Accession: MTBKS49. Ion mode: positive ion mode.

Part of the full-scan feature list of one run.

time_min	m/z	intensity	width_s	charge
15.00	1075.470	4.2e1	3	-
15.00	835.430	3.7e1	5	-
15.00	1077.476	3.5e1	5	-
15.01	721.277	1.5e2	9	-
15.01	683.271	1.1e2	6	-
15.01	1255.519	1.1e2	8	1
15.01	1275.550	1.0e2	9	-
15.01	1273.528	9.3e1	8	1
15.01	489.354	8.9e1	8	-
15.01	702.265	8.8e1	8	-
15.01	692.272	8.4e1	8	-
15.01	697.275	6.9e1	2	-
15.01	728.291	6.6e1	6	-
15.01	1000.624	5.9e1	4	-
15.01	1289.526	5.7e1	7	1
15.01	718.273	5.6e1	11	-
15.01	828.533	5.6e1	13	-
15.01	754.497	5.4e1	11	-
15.01	693.285	5.3e1	3	-
15.01	140.983	5.0e1	4	-
15.01	736.279	4.3e1	6	-
15.01	853.483	4.3e1	3	-
15.01	679.285	4.2e1	4	-
15.02	1589.852	1.3e2	8	1
15.02	710.288	1.2e2	9	-
15.02	1861.797	8.8e1	7	1
15.02	668.254	8.7e1	6	-
15.02	1245.035	8.2e1	5	-
15.02	682.268	8.0e1	7	-
15.02	1241.150	7.5e1	4	-
15.02	684.262	7.2e1	8	-
15.02	647.414	6.6e1	5	-
15.02	716.263	5.7e1	8	-
15.02	678.298	5.0e1	4	-
15.02	108.907	4.8e1	14	-
15.02	626.988	4.6e1	7	-
15.03	601.429	1.5e2	12	1
15.03	531.375	1.5e2	8	1
15.03	726.280	1.4e2	8	-
15.03	826.556	1.3e2	9	-
15.03	710.278	1.3e2	6	-
15.03	519.371	1.2e2	7	-
15.03	905.492	1.1e2	12	1
15.03	798.946	1.0e2	6	1
15.03	410.198	7.9e1	8	2
15.03	868.562	5.6e1	10	-
15.03	418.201	5.5e1	9	-
15.03	884.982	4.6e1	5	-
15.04	717.268	9.9e1	9	-
15.04	681.272	8.4e1	9	-
15.04	626.583	7.8e1	10	-
15.04	738.293	7.3e1	4	-
15.04	625.414	6.6e1	4	-
15.04	952.578	5.6e1	10	-
15.04	893.987	5.1e1	8	2
15.04	661.269	4.4e1	5	-
15.04	1001.617	4.3e1	3	-
15.04	1309.558	4.0e1	6	-
15.04	409.197	1.5e2	7	2
15.04	1246.528	1.3e2	7	-
15.04	673.432	1.3e2	21	-
15.04	617.427	1.2e2	9	-
15.04	626.785	1.1e2	7	2
15.04	731.392	7.6e1	8	-
15.04	791.427	7.4e1	4	-
15.04	649.414	7.0e1	7	-
15.04	743.267	5.9e1	3	-
15.04	547.389	5.8e1	7	-
15.04	349.236	5.2e1	5	-
15.04	706.286	5.2e1	10	-
15.04	1015.633	5.0e1	3	-
15.04	713.287	4.0e1	3	-
15.05	622.543	1.5e2	10	-
15.05	673.284	1.5e2	7	-
15.05	719.270	1.5e2	5	-
15.05	307.226	1.2e2	9	-
15.05	858.532	6.6e1	6	-
15.05	665.261	6.0e1	5	-
15.05	506.202	5.2e1	2	-
15.05	1010.555	5.1e1	5	-
15.05	569.418	4.9e1	11	-
15.05	269.177	4.8e1	6	-
15.05	836.472	4.1e1	4	-
15.06	790.459	1.4e2	6	-
15.06	880.568	1.2e2	5	-
15.06	700.274	8.7e1	10	-
15.06	487.340	8.6e1	8	1
15.06	693.268	5.2e1	4	-
15.06	698.268	5.2e1	8	-
15.06	602.426	4.8e1	5	-
15.06	662.297	4.4e1	7	-
15.06	520.369	4.3e1	4	-
15.06	1580.971	3.8e1	4	-
15.06	589.242	3.6e1	6	-
15.07	646.410	1.5e2	4	-
15.07	623.717	1.2e2	5	-
15.07	691.273	7.1e1	4	-
15.07	866.555	6.9e1	9	1
15.07	894.499	6.5e1	6	-
15.07	729.176	6.4e1	8	-
15.07	739.311	5.6e1	6	-
15.07	658.267	5.2e1	6	-
15.07	461.327	5.2e1	7	-
15.07	413.218	4.7e1	5	-
15.07	621.656	4.6e1	10	-
15.08	863.558	1.4e2	9	-
15.08	726.462	8.7e1	6	-
15.08	842.535	7.3e1	8	-
15.08	763.470	6.8e1	4	-
15.08	764.450	5.2e1	7	-
15.08	1179.684	3.9e1	4	-
15.09	503.355	1.5e2	4	-
15.09	885.440	1.5e2	9	-
15.09	847.501	8.1e1	3	-
15.09	738.488	7.7e1	7	-
15.09	1383.771	7.5e1	5	-
15.09	806.535	6.9e1	5	-
15.09	660.247	6.9e1	6	-
15.09	555.371	6.5e1	7	-
15.09	461.321	5.6e1	11	-
15.09	791.444	1.6e2	6	-
15.09	820.481	1.2e2	8	-
15.09	586.441	9.9e1	6	-
15.09	790.941	8.7e1	8	-
15.09	710.464	8.6e1	9	-
15.09	877.537	7.0e1	5	-
15.09	629.492	5.0e1	6	-
15.10	691.447	1.3e2	14	-
15.10	864.561	8.9e1	8	-
15.10	138.979	7.3e1	46	-
15.10	885.989	5.8e1	7	-
15.10	475.312	5.5e1	6	-
15.10	960.559	4.4e1	4	1
15.10	1005.519	3.6e1	6	-
15.11	625.451	1.1e2	5	-
15.11	735.409	1.1e2	7	-
15.11	517.356	8.7e1	8	-
15.11	649.403	7.2e1	6	-
15.11	865.451	6.8e1	5	-
15.11	331.282	6.6e1	7	-
15.11	737.498	6.1e1	4	-
15.11	895.499	5.5e1	6	-
15.11	618.424	4.9e1	13	-
15.11	741.431	4.6e1	5	-
15.12	496.241	9.9e1	7	2
15.12	565.421	9.4e1	8	1
15.12	984.591	9.4e1	8	1
15.12	871.404	8.0e1	4	-
15.12	489.347	6.9e1	5	-
15.12	665.399	6.3e1	3	-
15.12	886.989	6.2e1	7	-
15.12	111.520	6.2e1	26	-
15.12	101.507	5.9e1	42	-
15.12	965.503	5.2e1	12	-
15.12	567.401	4.7e1	7	-
15.12	690.430	3.6e1	7	-
15.13	115.965	1.1e2	41	-
15.13	402.201	1.1e2	6	2
15.13	503.347	9.9e1	4	-
15.13	838.548	8.6e1	5	1
15.13	679.371	8.4e1	6	-
15.13	791.952	8.2e1	7	1
15.13	477.319	7.9e1	6	1
15.13	645.260	5.9e1	4	-
15.13	117.961	5.5e1	31	-
15.13	636.428	4.9e1	4	-
15.14	753.413	1.3e2	4	-
15.14	709.466	1.3e2	6	-
15.14	539.374	1.3e2	6	-
15.14	754.465	1.2e2	4	-
15.14	402.196	1.2e2	4	2
15.14	805.481	1.1e2	7	-
15.14	869.422	1.0e2	7	1
15.14	557.384	1.0e2	5	-
15.14	701.426	9.4e1	4	-
15.14	748.474	9.0e1	4	-
15.14	806.519	8.6e1	4	-
15.14	730.434	7.7e1	5	-
15.14	595.464	7.5e1	7	-
15.14	661.406	6.3e1	5	-
15.14	718.428	5.5e1	7	-
15.14	499.338	5.1e1	8	-
15.14	717.402	5.0e1	3	-
15.14	190.001	4.2e1	7	-
15.14	145.955	3.6e1	21	-
15.15	735.387	1.0e2	6	-
15.15	705.388	1.0e2	4	-
15.15	692.438	9.4e1	9	-
15.15	723.375	9.4e1	10	-
15.15	649.414	8.0e1	7	-
15.15	903.447	4.4e1	6	-
15.15	736.498	3.6e1	4	-
15.15	832.501	1.1e2	9	-
15.15	674.429	6.4e1	2	-
15.15	184.986	5.7e1	21	-
15.15	734.448	5.3e1	4	-
15.16	752.488	8.9e1	4	-
15.16	868.572	7.0e1	7	-
15.16	737.486	6.0e1	6	-
15.16	854.565	5.8e1	10	-
